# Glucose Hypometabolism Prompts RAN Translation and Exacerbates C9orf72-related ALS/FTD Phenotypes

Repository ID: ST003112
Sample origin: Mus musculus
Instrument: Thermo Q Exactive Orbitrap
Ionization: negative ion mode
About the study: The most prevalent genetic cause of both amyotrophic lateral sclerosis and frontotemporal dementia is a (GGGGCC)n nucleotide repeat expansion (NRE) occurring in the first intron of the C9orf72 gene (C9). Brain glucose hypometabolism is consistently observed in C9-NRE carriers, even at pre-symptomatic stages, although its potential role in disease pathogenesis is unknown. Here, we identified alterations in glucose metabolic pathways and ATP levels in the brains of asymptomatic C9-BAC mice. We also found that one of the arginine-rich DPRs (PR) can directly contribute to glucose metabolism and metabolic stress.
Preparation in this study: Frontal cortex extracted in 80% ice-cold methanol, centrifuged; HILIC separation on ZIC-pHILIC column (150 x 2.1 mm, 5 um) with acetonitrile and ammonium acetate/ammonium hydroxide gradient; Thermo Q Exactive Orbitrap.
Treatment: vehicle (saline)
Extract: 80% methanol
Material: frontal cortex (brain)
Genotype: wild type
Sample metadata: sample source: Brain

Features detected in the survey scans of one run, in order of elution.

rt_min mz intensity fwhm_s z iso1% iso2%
11.27 321.087 1.2e5 24 - - -
11.27 663.131 1.2e5 8 - - -
11.27 155.046 1.2e5 63 - - -
11.27 349.041 1.1e5 12 - - -
11.27 137.035 1.0e5 21 - - -
11.27 362.050 6.4e4 9 - - -
11.27 419.009 6.3e4 12 - - -
11.27 87.766 3.6e4 8 - - -
11.28 547.120 3.4e5 8 - - -
11.28 202.072 2.5e5 12 - - -
11.28 487.099 2.0e5 13 - - -
11.28 120.035 8.2e4 73 - - -
11.28 125.900 7.9e4 13 - - -
11.28 679.192 6.2e4 9 - - -
11.28 87.045 6.1e4 6 - - -
11.28 130.014 2.8e4 8 - - -
11.30 255.233 1.3e5 475 - - -
11.30 376.040 1.0e5 7 - - -
11.30 265.020 7.9e4 6 - - -
11.30 257.028 7.6e4 8 - - -
11.30 154.062 6.9e4 7 - - -
11.30 121.039 5.2e4 13 - - -
11.30 157.087 5.1e4 4 - - -
11.30 159.066 4.8e4 5 - - -
11.30 390.035 4.1e4 14 - - -
11.32 330.044 2.8e5 6 1 18 -
11.32 393.047 2.4e5 20 - - -
11.32 766.106 2.1e5 17 1 23 -
11.32 391.032 1.2e5 11 - - -
11.32 127.003 8.5e4 5 - - -
11.32 392.051 6.2e4 18 - - -
11.32 557.080 4.9e4 12 - - -
11.34 78.959 3.3e5 4 - - -
11.34 301.065 2.8e5 8 - - -
11.34 71.014 1.8e5 5 - - -
11.34 74.025 1.3e5 42 - - -
11.34 429.057 6.1e4 8 - - -
11.34 401.057 4.8e4 5 - - -
11.34 234.033 2.6e4 7 - - -
11.34 99.045 2.4e4 9 - - -
